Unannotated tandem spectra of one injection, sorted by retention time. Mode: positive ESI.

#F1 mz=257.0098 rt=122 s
mzs = np.array([130.064, 131.072, 159.067, 160.070, 237.985, 238.989, 239.983, 240.100, 240.986, 255.123])
intensities = np.array([119, 115, 1000, 116, 630, 76, 682, 50, 81, 140])

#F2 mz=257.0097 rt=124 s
mzs = np.array([130.064, 131.072, 159.067, 160.070, 237.985, 238.988, 239.983, 240.100, 240.987, 255.123])
intensities = np.array([121, 110, 1000, 126, 620, 83, 665, 50, 73, 138])

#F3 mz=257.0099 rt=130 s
mzs = np.array([130.064, 131.072, 159.067, 160.070, 237.985, 238.988, 239.983, 240.100, 240.987, 255.123])
intensities = np.array([123, 122, 1000, 117, 625, 77, 654, 49, 76, 139])

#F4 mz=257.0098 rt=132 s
mzs = np.array([130.064, 131.072, 159.067, 160.070, 237.985, 238.988, 239.983, 240.100, 240.986, 255.123])
intensities = np.array([128, 119, 1000, 124, 639, 84, 682, 51, 78, 140])

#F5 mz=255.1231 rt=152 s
mzs = np.array([130.065, 131.072, 159.067, 160.071, 237.986, 238.989, 239.984, 240.100, 255.124])
intensities = np.array([141, 120, 1000, 80, 560, 61, 505, 97, 226])

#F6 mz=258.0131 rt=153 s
mzs = np.array([128.082, 130.065, 131.072, 159.067, 160.071, 238.989, 239.984, 240.988, 255.124, 256.128])
intensities = np.array([50, 103, 94, 793, 170, 91, 1000, 95, 52, 54])

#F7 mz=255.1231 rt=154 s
mzs = np.array([130.065, 131.072, 159.067, 160.070, 237.986, 238.989, 239.984, 240.100, 255.124])
intensities = np.array([128, 101, 1000, 77, 562, 63, 482, 90, 231])

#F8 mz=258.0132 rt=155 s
mzs = np.array([128.081, 130.065, 131.072, 159.067, 160.071, 238.989, 239.983, 240.987, 255.124, 256.127])
intensities = np.array([62, 104, 87, 749, 165, 96, 1000, 115, 48, 54])

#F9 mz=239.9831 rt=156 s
mzs = np.array([114.066, 130.065, 131.072, 144.080, 158.059, 159.067, 160.071, 237.986, 239.984])
intensities = np.array([75, 306, 215, 112, 45, 1000, 123, 469, 550])

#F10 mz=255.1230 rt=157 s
mzs = np.array([130.065, 131.072, 159.067, 160.071, 237.985, 238.989, 239.983, 240.100, 255.123])
intensities = np.array([132, 123, 1000, 73, 707, 81, 606, 113, 313])

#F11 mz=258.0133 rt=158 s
mzs = np.array([128.081, 130.065, 131.072, 159.067, 160.071, 238.989, 239.984, 240.987, 255.123, 256.127])
intensities = np.array([68, 102, 100, 785, 167, 105, 1000, 106, 52, 57])

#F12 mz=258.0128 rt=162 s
mzs = np.array([128.082, 130.065, 131.072, 159.067, 160.071, 238.989, 239.984, 240.987, 255.124, 256.128])
intensities = np.array([86, 98, 88, 746, 153, 94, 1000, 121, 53, 53])

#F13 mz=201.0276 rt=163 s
mzs = np.array([144.080, 175.086, 187.049])
intensities = np.array([703, 1000, 371])

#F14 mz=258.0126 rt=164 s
mzs = np.array([128.082, 130.065, 131.072, 159.067, 160.071, 238.989, 239.984, 240.987, 255.124, 256.127])
intensities = np.array([75, 99, 87, 740, 161, 91, 1000, 98, 64, 73])

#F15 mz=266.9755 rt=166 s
mzs = np.array([130.064, 131.073, 132.067, 159.067, 225.985, 237.986, 238.983, 240.980, 264.997, 266.976])
intensities = np.array([76, 84, 84, 891, 139, 1000, 99, 72, 104, 510])

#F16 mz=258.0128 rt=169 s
mzs = np.array([128.081, 130.064, 131.072, 159.067, 160.070, 238.989, 239.983, 240.987, 255.123, 256.126])
intensities = np.array([95, 96, 95, 833, 176, 93, 1000, 107, 66, 59])

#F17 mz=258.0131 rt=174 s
mzs = np.array([128.081, 130.065, 131.072, 159.067, 160.071, 238.989, 239.984, 240.987, 255.124, 256.128])
intensities = np.array([81, 108, 91, 796, 156, 95, 1000, 121, 44, 44])

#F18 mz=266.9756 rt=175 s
mzs = np.array([131.071, 159.067, 187.050, 225.986, 237.986, 238.983, 239.984, 240.980, 264.997, 266.977])
intensities = np.array([79, 903, 53, 155, 1000, 105, 53, 49, 96, 435])

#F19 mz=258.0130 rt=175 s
mzs = np.array([128.082, 130.065, 131.072, 159.067, 160.071, 238.989, 239.984, 240.987, 255.124, 256.126])
intensities = np.array([70, 104, 92, 803, 168, 94, 1000, 103, 45, 49])

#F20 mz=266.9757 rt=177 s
mzs = np.array([130.065, 131.072, 159.067, 225.985, 237.986, 238.985, 239.984, 240.979, 264.996, 266.976])
intensities = np.array([58, 66, 757, 179, 1000, 69, 67, 51, 90, 430])

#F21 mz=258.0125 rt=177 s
mzs = np.array([128.081, 130.065, 131.072, 159.067, 160.071, 238.989, 239.984, 240.987, 256.127])
intensities = np.array([72, 103, 95, 779, 167, 101, 1000, 105, 43])

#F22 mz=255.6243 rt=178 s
mzs = np.array([130.065, 131.072, 159.067, 160.071, 237.986, 238.989, 239.984, 240.100, 240.987])
intensities = np.array([138, 115, 1000, 90, 539, 56, 530, 76, 41])

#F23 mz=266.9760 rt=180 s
mzs = np.array([130.065, 131.071, 159.067, 225.986, 237.985, 238.984, 239.984, 240.979, 264.996, 266.976])
intensities = np.array([69, 64, 809, 153, 1000, 51, 41, 49, 130, 381])

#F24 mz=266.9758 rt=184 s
mzs = np.array([130.065, 131.072, 159.067, 225.986, 237.985, 238.985, 239.984, 264.997, 266.976])
intensities = np.array([62, 50, 822, 169, 1000, 73, 47, 110, 333])

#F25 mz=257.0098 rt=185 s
mzs = np.array([130.064, 131.072, 159.067, 160.070, 237.985, 238.989, 239.983, 240.100, 240.987, 255.123])
intensities = np.array([130, 117, 1000, 127, 564, 68, 602, 46, 67, 113])

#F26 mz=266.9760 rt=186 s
mzs = np.array([130.065, 131.073, 159.067, 225.985, 237.985, 238.985, 239.983, 264.996, 266.977])
intensities = np.array([57, 63, 762, 143, 1000, 64, 65, 116, 309])

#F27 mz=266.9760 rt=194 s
mzs = np.array([130.064, 131.072, 159.067, 225.985, 237.985, 238.983, 239.983, 264.996, 266.976])
intensities = np.array([66, 67, 858, 167, 1000, 51, 56, 115, 280])

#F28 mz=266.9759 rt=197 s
mzs = np.array([130.064, 131.072, 159.067, 225.985, 237.985, 238.984, 239.982, 240.978, 264.996, 266.976])
intensities = np.array([66, 71, 857, 136, 1000, 52, 47, 44, 128, 282])

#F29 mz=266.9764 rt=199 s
mzs = np.array([130.064, 131.072, 159.067, 225.985, 237.985, 238.984, 239.983, 264.996, 266.976])
intensities = np.array([73, 83, 1000, 143, 915, 63, 59, 112, 261])

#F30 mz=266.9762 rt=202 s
mzs = np.array([130.064, 131.072, 132.068, 159.067, 225.985, 237.985, 238.984, 239.982, 264.996, 266.976])
intensities = np.array([50, 61, 46, 853, 165, 1000, 52, 70, 129, 289])

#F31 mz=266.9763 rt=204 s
mzs = np.array([130.064, 131.072, 159.067, 225.985, 237.985, 238.984, 239.982, 240.978, 264.996, 266.976])
intensities = np.array([58, 66, 882, 151, 1000, 57, 62, 44, 177, 335])

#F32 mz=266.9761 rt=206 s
mzs = np.array([130.064, 131.072, 159.067, 160.070, 225.985, 237.985, 238.984, 239.982, 264.997, 266.977])
intensities = np.array([46, 66, 860, 49, 137, 1000, 56, 62, 128, 295])

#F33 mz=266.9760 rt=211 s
mzs = np.array([130.064, 131.072, 132.068, 159.067, 225.986, 237.985, 238.985, 239.983, 264.997, 266.977])
intensities = np.array([72, 61, 49, 916, 186, 1000, 75, 79, 128, 299])

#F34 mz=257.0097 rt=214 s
mzs = np.array([130.064, 131.072, 159.067, 160.070, 237.985, 238.989, 239.983, 240.100, 240.987, 255.123])
intensities = np.array([145, 123, 1000, 127, 533, 65, 575, 64, 67, 147])

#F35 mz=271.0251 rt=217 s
mzs = np.array([130.064, 159.067, 160.071, 225.985, 227.983, 237.986, 239.983, 268.974, 269.028, 271.026])
intensities = np.array([77, 1000, 115, 81, 79, 497, 512, 105, 77, 81])

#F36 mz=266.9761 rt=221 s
mzs = np.array([130.065, 131.072, 132.068, 159.067, 225.986, 237.986, 238.983, 239.984, 264.996, 266.976])
intensities = np.array([59, 77, 56, 1000, 140, 970, 80, 59, 96, 318])

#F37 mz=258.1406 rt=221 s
mzs = np.array([128.082, 130.065, 131.072, 159.067, 160.071, 238.989, 239.984, 240.987])
intensities = np.array([66, 93, 85, 786, 148, 83, 1000, 107])

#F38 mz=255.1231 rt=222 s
mzs = np.array([128.082, 130.065, 131.072, 159.067, 160.070, 237.986, 238.989, 239.984, 240.100, 255.124])
intensities = np.array([42, 136, 120, 1000, 74, 590, 67, 542, 87, 236])

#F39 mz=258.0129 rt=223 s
mzs = np.array([128.082, 130.065, 131.072, 159.067, 160.071, 238.989, 239.984, 240.987, 255.124, 256.127])
intensities = np.array([73, 109, 94, 820, 160, 106, 1000, 96, 43, 51])

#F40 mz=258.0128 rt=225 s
mzs = np.array([128.082, 130.065, 131.072, 159.067, 160.070, 238.989, 239.984, 240.987, 255.124, 256.127])
intensities = np.array([74, 108, 89, 773, 152, 107, 1000, 99, 48, 55])

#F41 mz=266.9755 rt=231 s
mzs = np.array([130.064, 131.072, 132.068, 159.067, 225.985, 237.985, 238.983, 239.983, 264.996, 266.976])
intensities = np.array([78, 80, 55, 1000, 163, 897, 71, 64, 70, 378])

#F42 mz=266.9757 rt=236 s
mzs = np.array([130.064, 131.071, 159.067, 225.985, 237.985, 238.983, 239.983, 240.978, 264.997, 266.976])
intensities = np.array([57, 62, 880, 173, 1000, 75, 64, 61, 68, 494])

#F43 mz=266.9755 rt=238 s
mzs = np.array([130.064, 131.072, 132.068, 159.067, 225.985, 237.985, 238.983, 240.979, 264.996, 266.976])
intensities = np.array([58, 70, 65, 838, 168, 1000, 91, 63, 128, 480])

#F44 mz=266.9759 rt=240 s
mzs = np.array([130.064, 131.072, 132.068, 159.067, 225.985, 237.985, 238.983, 240.978, 264.997, 266.976])
intensities = np.array([59, 74, 60, 873, 149, 1000, 78, 52, 152, 557])

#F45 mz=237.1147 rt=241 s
mzs = np.array([130.064, 131.072, 144.080, 145.083, 158.059, 159.067, 160.070])
intensities = np.array([321, 208, 999, 100, 49, 1000, 79])

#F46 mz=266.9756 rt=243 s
mzs = np.array([130.064, 131.072, 132.068, 159.067, 225.985, 237.985, 238.982, 240.979, 264.996, 266.976])
intensities = np.array([79, 76, 78, 921, 142, 1000, 103, 93, 227, 589])

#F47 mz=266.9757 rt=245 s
mzs = np.array([130.064, 131.072, 132.068, 159.067, 225.985, 237.985, 238.982, 240.978, 264.996, 266.976])
intensities = np.array([78, 73, 89, 971, 155, 1000, 105, 99, 257, 643])

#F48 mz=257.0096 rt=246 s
mzs = np.array([130.064, 131.072, 159.067, 160.070, 237.985, 238.988, 239.983, 240.100, 240.986, 255.123])
intensities = np.array([163, 152, 1000, 150, 668, 87, 729, 91, 81, 208])

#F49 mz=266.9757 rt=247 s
mzs = np.array([130.064, 131.072, 132.067, 159.067, 225.985, 237.985, 238.983, 240.979, 264.996, 266.975])
intensities = np.array([66, 74, 84, 805, 155, 1000, 123, 77, 229, 726])

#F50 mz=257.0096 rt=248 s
mzs = np.array([130.064, 131.072, 159.067, 160.070, 237.985, 238.988, 239.983, 240.099, 240.986, 255.122])
intensities = np.array([158, 141, 1000, 141, 679, 83, 742, 90, 80, 221])

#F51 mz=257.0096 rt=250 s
mzs = np.array([130.064, 131.072, 159.067, 160.070, 237.985, 238.988, 239.983, 240.099, 240.986, 255.123])
intensities = np.array([149, 132, 1000, 134, 672, 82, 726, 97, 80, 241])

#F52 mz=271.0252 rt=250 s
mzs = np.array([130.064, 144.076, 159.067, 160.070, 227.983, 237.985, 239.983, 240.982, 268.973, 271.025])
intensities = np.array([141, 95, 1000, 128, 101, 614, 667, 114, 653, 127])

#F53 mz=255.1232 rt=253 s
mzs = np.array([130.064, 131.072, 156.067, 159.067, 160.070, 237.985, 238.988, 239.983, 240.099, 255.123])
intensities = np.array([162, 140, 41, 1000, 94, 721, 81, 645, 134, 337])

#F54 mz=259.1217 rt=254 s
mzs = np.array([130.064, 131.072, 159.067, 160.070, 239.983, 240.986])
intensities = np.array([111, 96, 779, 104, 1000, 139])

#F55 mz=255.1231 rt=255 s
mzs = np.array([130.064, 131.072, 156.067, 159.067, 160.070, 237.985, 238.988, 239.983, 240.099, 255.123])
intensities = np.array([167, 140, 50, 1000, 96, 706, 80, 643, 153, 385])

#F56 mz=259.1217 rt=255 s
mzs = np.array([130.064, 131.072, 159.067, 160.070, 239.983, 240.986])
intensities = np.array([111, 91, 771, 104, 1000, 142])

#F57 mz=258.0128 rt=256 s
mzs = np.array([130.064, 131.072, 159.067, 160.070, 238.988, 239.983, 240.986, 255.123, 256.126])
intensities = np.array([101, 89, 765, 150, 103, 1000, 110, 67, 73])

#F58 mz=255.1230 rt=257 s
mzs = np.array([130.064, 131.072, 156.067, 159.067, 160.070, 237.985, 238.988, 239.983, 240.100, 255.123])
intensities = np.array([174, 142, 55, 1000, 102, 708, 81, 638, 178, 443])

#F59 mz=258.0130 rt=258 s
mzs = np.array([128.081, 130.064, 131.071, 159.067, 160.070, 238.988, 239.983, 240.986, 255.123, 256.126])
intensities = np.array([43, 103, 93, 764, 159, 97, 1000, 108, 83, 83])

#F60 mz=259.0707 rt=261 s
mzs = np.array([128.081, 130.064, 131.072, 159.067, 160.070, 239.983, 240.986])
intensities = np.array([75, 104, 95, 773, 100, 1000, 123])

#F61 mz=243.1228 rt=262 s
mzs = np.array([114.066, 115.068, 130.064, 131.068, 160.070, 240.986, 243.123])
intensities = np.array([1000, 48, 281, 95, 161, 147, 507])

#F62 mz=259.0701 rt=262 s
mzs = np.array([128.081, 130.064, 131.072, 159.067, 160.070, 239.983, 240.986])
intensities = np.array([94, 109, 96, 766, 101, 1000, 120])

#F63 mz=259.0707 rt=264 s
mzs = np.array([128.081, 130.064, 131.072, 159.067, 160.070, 199.049, 239.983, 240.986, 257.138])
intensities = np.array([136, 106, 93, 757, 93, 44, 1000, 122, 49])

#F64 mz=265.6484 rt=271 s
mzs = np.array([130.065, 131.072, 159.067, 225.985, 237.985])
intensities = np.array([76, 52, 783, 150, 1000])

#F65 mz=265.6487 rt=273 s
mzs = np.array([130.065, 131.072, 159.067, 225.985, 237.985])
intensities = np.array([72, 61, 822, 161, 1000])

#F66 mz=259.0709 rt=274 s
mzs = np.array([128.081, 129.084, 130.064, 159.067, 172.038, 199.049, 227.044, 239.983, 257.138, 259.070])
intensities = np.array([1000, 65, 145, 271, 142, 155, 54, 342, 346, 94])

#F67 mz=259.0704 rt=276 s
mzs = np.array([128.081, 129.084, 130.064, 159.067, 172.038, 199.049, 227.044, 239.983, 257.138, 259.070])
intensities = np.array([1000, 68, 155, 288, 133, 145, 72, 357, 364, 91])

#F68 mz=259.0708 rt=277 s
mzs = np.array([128.081, 129.084, 130.064, 159.067, 172.039, 199.049, 227.045, 239.983, 257.138, 259.071])
intensities = np.array([1000, 69, 185, 311, 117, 172, 71, 364, 350, 86])

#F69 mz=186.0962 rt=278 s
mzs = np.array([115.053, 117.057, 117.068, 128.061, 129.068, 130.064, 143.072, 144.080, 156.080, 172.098])
intensities = np.array([135, 78, 85, 93, 132, 963, 300, 1000, 152, 78])

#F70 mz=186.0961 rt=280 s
mzs = np.array([115.053, 117.057, 128.061, 129.069, 130.064, 131.068, 143.072, 144.080, 156.080, 172.099])
intensities = np.array([97, 108, 91, 118, 1000, 85, 286, 854, 159, 78])

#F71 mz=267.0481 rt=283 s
mzs = np.array([130.064, 131.072, 143.072, 159.067, 221.990, 223.989, 225.985, 237.985, 239.984, 267.048])
intensities = np.array([79, 58, 173, 843, 92, 80, 163, 1000, 67, 68])

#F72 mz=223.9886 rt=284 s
mzs = np.array([117.057, 130.064, 143.054, 143.072, 144.077, 155.024, 191.024, 221.990, 222.134, 223.988])
intensities = np.array([190, 365, 576, 1000, 177, 229, 788, 334, 327, 483])

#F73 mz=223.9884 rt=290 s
mzs = np.array([130.065, 142.064, 143.054, 143.072, 150.062, 155.023, 191.024, 214.054, 221.990, 223.988])
intensities = np.array([214, 148, 738, 797, 148, 154, 1000, 172, 325, 417])

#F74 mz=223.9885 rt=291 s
mzs = np.array([130.064, 142.064, 143.054, 143.072, 150.062, 155.024, 191.024, 214.054, 221.990, 223.988])
intensities = np.array([242, 250, 675, 1000, 185, 269, 875, 195, 395, 539])

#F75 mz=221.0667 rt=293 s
mzs = np.array([117.057, 130.064, 142.064, 143.054, 143.072, 150.061, 154.025, 155.024, 190.025, 191.024])
intensities = np.array([164, 432, 219, 761, 1000, 165, 323, 286, 559, 571])

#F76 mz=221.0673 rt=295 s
mzs = np.array([117.057, 130.064, 142.064, 143.054, 143.072, 150.062, 154.025, 155.024, 190.025, 191.024])
intensities = np.array([146, 356, 218, 616, 1000, 161, 319, 345, 493, 444])

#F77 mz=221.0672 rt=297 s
mzs = np.array([115.053, 117.057, 130.064, 142.064, 143.054, 143.072, 154.025, 155.024, 190.025, 191.024])
intensities = np.array([126, 140, 250, 193, 433, 1000, 304, 310, 328, 294])

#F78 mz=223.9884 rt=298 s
mzs = np.array([117.057, 130.064, 142.064, 143.054, 143.072, 144.076, 155.024, 191.024, 221.990, 223.988])
intensities = np.array([114, 146, 148, 168, 1000, 132, 211, 258, 396, 525])

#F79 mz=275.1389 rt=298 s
mzs = np.array([130.065, 142.061, 155.059, 157.075, 158.079, 196.086, 241.107, 242.110, 273.134, 275.141])
intensities = np.array([102, 102, 118, 333, 41, 40, 1000, 173, 94, 43])

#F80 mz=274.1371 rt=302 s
mzs = np.array([130.064, 142.061, 155.060, 157.075, 241.107, 242.110])
intensities = np.array([75, 87, 108, 294, 1000, 156])

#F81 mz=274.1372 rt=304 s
mzs = np.array([130.064, 142.061, 155.059, 157.075, 185.070, 241.107, 242.110])
intensities = np.array([88, 95, 117, 326, 46, 1000, 164])

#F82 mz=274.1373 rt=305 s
mzs = np.array([130.065, 142.061, 155.059, 157.075, 196.086, 241.107, 242.111])
intensities = np.array([84, 85, 120, 331, 45, 1000, 139])

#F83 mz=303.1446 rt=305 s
mzs = np.array([143.072, 144.076, 160.075, 171.066, 223.988, 251.983, 252.985, 269.102, 284.009, 303.144])
intensities = np.array([230, 1000, 237, 70, 87, 839, 107, 87, 354, 138])

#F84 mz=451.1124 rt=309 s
mzs = np.array([309.101, 312.112, 326.128, 327.135, 328.138, 371.185, 406.054, 407.057, 408.052, 451.111])
intensities = np.array([69, 315, 815, 911, 147, 88, 411, 88, 407, 1000])

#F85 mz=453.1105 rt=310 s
mzs = np.array([312.112, 326.128, 327.135, 328.138, 371.185, 406.054, 407.057, 408.051, 451.111, 453.110])
intensities = np.array([334, 879, 833, 193, 100, 444, 100, 507, 857, 1000])

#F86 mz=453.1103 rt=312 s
mzs = np.array([312.112, 326.128, 327.134, 328.138, 371.185, 406.054, 407.057, 408.052, 451.112, 453.110])
intensities = np.array([310, 871, 895, 195, 109, 492, 130, 489, 806, 1000])

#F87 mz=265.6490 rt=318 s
mzs = np.array([143.072, 144.076, 221.990, 222.993, 223.988])
intensities = np.array([1000, 66, 885, 70, 288])

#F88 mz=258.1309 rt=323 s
mzs = np.array([130.064, 156.066, 157.071, 172.094, 240.099, 241.102, 255.123, 256.126])
intensities = np.array([43, 71, 96, 66, 79, 356, 128, 1000])

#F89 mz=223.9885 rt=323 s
mzs = np.array([115.054, 116.061, 117.057, 130.064, 142.064, 143.072, 144.076, 155.024, 221.990, 223.988])
intensities = np.array([94, 75, 105, 141, 145, 1000, 122, 267, 419, 488])

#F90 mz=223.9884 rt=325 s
mzs = np.array([115.053, 117.057, 130.064, 142.064, 143.072, 144.076, 155.024, 191.024, 221.990, 223.988])
intensities = np.array([95, 116, 122, 158, 1000, 132, 319, 79, 400, 514])

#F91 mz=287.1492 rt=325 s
mzs = np.array([130.064, 143.068, 144.079, 158.092, 171.091, 193.028, 253.014, 271.946, 273.944, 287.149])
intensities = np.array([173, 209, 101, 193, 248, 598, 104, 1000, 171, 863])

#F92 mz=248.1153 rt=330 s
mzs = np.array([117.057, 130.064, 155.060, 156.067, 157.075, 171.091, 240.100, 241.107, 242.111, 248.115])
intensities = np.array([67, 177, 198, 119, 315, 85, 403, 1000, 152, 151])

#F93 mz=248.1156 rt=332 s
mzs = np.array([117.057, 130.065, 155.060, 156.067, 157.075, 171.091, 240.099, 241.107, 242.110, 248.115])
intensities = np.array([64, 193, 207, 115, 319, 102, 422, 1000, 166, 163])

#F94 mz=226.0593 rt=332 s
mzs = np.array([142.064, 143.072, 148.046, 149.048, 157.060, 164.071, 204.031, 205.031, 223.988, 226.059])
intensities = np.array([291, 1000, 825, 792, 344, 794, 396, 420, 812, 343])

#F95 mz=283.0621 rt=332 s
mzs = np.array([143.072, 144.077, 172.099, 221.990, 222.994, 223.989, 251.017, 253.015, 281.064, 283.062])
intensities = np.array([1000, 136, 111, 886, 120, 864, 249, 219, 340, 365])

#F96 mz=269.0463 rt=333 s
mzs = np.array([143.072, 144.075, 221.990, 222.993, 223.988, 224.991, 267.048, 269.046])
intensities = np.array([1000, 129, 576, 68, 611, 62, 379, 454])

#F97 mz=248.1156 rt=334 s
mzs = np.array([117.057, 130.064, 155.060, 156.067, 157.075, 171.091, 240.100, 241.107, 242.111, 248.115])
intensities = np.array([61, 168, 184, 99, 263, 69, 361, 1000, 163, 174])

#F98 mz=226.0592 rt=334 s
mzs = np.array([130.064, 143.072, 148.046, 149.048, 157.059, 164.071, 204.032, 205.031, 223.988, 226.059])
intensities = np.array([335, 1000, 854, 767, 354, 858, 376, 391, 735, 347])

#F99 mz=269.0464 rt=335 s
mzs = np.array([143.072, 144.076, 221.990, 222.994, 223.988, 224.991, 267.048, 269.046])
intensities = np.array([1000, 129, 575, 68, 620, 67, 370, 439])

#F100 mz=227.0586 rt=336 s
mzs = np.array([148.046, 149.048, 155.026, 164.071, 168.032, 169.030, 197.070, 204.032, 205.030, 227.058])
intensities = np.array([1000, 878, 488, 836, 492, 439, 441, 444, 485, 426])

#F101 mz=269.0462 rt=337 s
mzs = np.array([143.072, 144.076, 221.990, 222.993, 223.988, 224.992, 267.048, 269.046])
intensities = np.array([1000, 136, 560, 63, 601, 63, 341, 410])

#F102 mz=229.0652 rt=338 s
mzs = np.array([130.064, 143.072, 148.046, 149.048, 155.026, 164.071, 169.031, 205.031, 227.058, 229.063])
intensities = np.array([601, 464, 800, 511, 550, 769, 718, 660, 480, 1000])

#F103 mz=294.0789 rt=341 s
mzs = np.array([88.087, 130.064, 143.072, 171.090, 186.115, 221.990, 240.100, 255.123, 265.033, 294.078])
intensities = np.array([160, 100, 242, 125, 130, 95, 99, 257, 1000, 219])

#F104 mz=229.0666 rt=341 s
mzs = np.array([130.064, 143.072, 148.046, 149.048, 155.025, 164.071, 169.031, 205.031, 227.058, 229.063])
intensities = np.array([537, 599, 1000, 723, 537, 933, 882, 778, 461, 981])

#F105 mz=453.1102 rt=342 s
mzs = np.array([309.101, 312.112, 326.128, 327.134, 371.185, 406.054, 407.057, 408.052, 451.111, 453.109])
intensities = np.array([136, 159, 1000, 553, 246, 528, 136, 566, 435, 509])

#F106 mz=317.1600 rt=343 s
mzs = np.array([130.064, 143.070, 158.092, 160.075, 187.122, 221.990, 223.988, 285.971, 298.096, 315.123])
intensities = np.array([109, 712, 1000, 128, 115, 375, 408, 109, 215, 106])

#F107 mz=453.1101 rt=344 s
mzs = np.array([309.101, 326.127, 327.133, 371.185, 406.053, 407.057, 408.052, 409.055, 451.111, 453.110])
intensities = np.array([149, 1000, 487, 323, 629, 169, 654, 144, 465, 553])

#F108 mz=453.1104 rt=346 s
mzs = np.array([309.101, 326.128, 327.132, 371.185, 406.053, 407.057, 408.052, 409.055, 451.112, 453.109])
intensities = np.array([159, 1000, 359, 359, 649, 154, 695, 154, 316, 392])

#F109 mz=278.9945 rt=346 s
mzs = np.array([130.065, 134.060, 143.072, 144.078, 221.990, 260.970, 262.110, 277.012, 277.133, 278.995])
intensities = np.array([147, 97, 219, 88, 283, 88, 83, 137, 1000, 94])

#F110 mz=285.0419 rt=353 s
mzs = np.array([130.065, 143.072, 144.077, 221.990, 222.994, 223.988, 224.991, 255.123, 283.043, 285.041])
intensities = np.array([48, 958, 136, 875, 90, 1000, 91, 60, 105, 136])

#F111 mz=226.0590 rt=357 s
mzs = np.array([130.064, 143.072, 168.032, 169.031, 169.075, 182.083, 197.070, 198.077, 204.101, 223.988])
intensities = np.array([365, 500, 483, 506, 546, 1000, 268, 350, 443, 341])

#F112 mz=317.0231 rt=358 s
mzs = np.array([130.065, 143.072, 144.077, 221.990, 222.994, 223.988, 224.991, 315.024, 317.022])
intensities = np.array([44, 815, 99, 962, 108, 1000, 87, 51, 72])

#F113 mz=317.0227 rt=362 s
mzs = np.array([130.065, 143.072, 144.077, 187.122, 221.990, 222.993, 223.988, 224.991, 275.988, 317.021])
intensities = np.array([109, 817, 119, 67, 938, 114, 1000, 86, 95, 66])

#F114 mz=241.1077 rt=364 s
mzs = np.array([130.064, 143.072, 154.041, 193.051, 195.049, 221.083, 225.112, 239.062, 241.107])
intensities = np.array([46, 46, 41, 130, 94, 67, 49, 1000, 103])

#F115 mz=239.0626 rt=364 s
mzs = np.array([154.041, 157.087, 193.052, 195.049, 212.001, 219.068, 221.083, 224.997, 235.099, 239.062])
intensities = np.array([81, 64, 304, 93, 78, 67, 144, 65, 76, 1000])

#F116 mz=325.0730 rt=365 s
mzs = np.array([170.059, 171.067, 212.106, 227.129, 249.985, 251.983, 306.048, 308.046, 323.074, 325.072])
intensities = np.array([640, 649, 608, 601, 414, 415, 1000, 947, 614, 724])

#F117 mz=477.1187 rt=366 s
mzs = np.array([220.076, 235.099, 236.102, 237.096, 475.121, 477.119])
intensities = np.array([88, 1000, 157, 313, 334, 379])

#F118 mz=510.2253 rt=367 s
mzs = np.array([240.100, 255.124, 256.127, 508.342])
intensities = np.array([135, 1000, 178, 95])

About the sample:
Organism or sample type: Smenospongia (sponge)
Study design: Marine sponges of many genera from several tropical locations were profiled by LC-MS/MS to study bromotyrosine alkaloids and their link to the microbiome. The design is observational, comparing sponge genera, with technical replicate injections per specimen.
Preparation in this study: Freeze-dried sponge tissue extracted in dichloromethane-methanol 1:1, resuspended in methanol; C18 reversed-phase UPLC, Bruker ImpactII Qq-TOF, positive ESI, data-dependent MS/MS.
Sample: material: frozen sponge tissue; method: C18 reversed phase, positive ESI, Bruker ImpactII Qq-TOF; extract: dichloromethane-methanol (1:1); setting: Florida Keys
Project: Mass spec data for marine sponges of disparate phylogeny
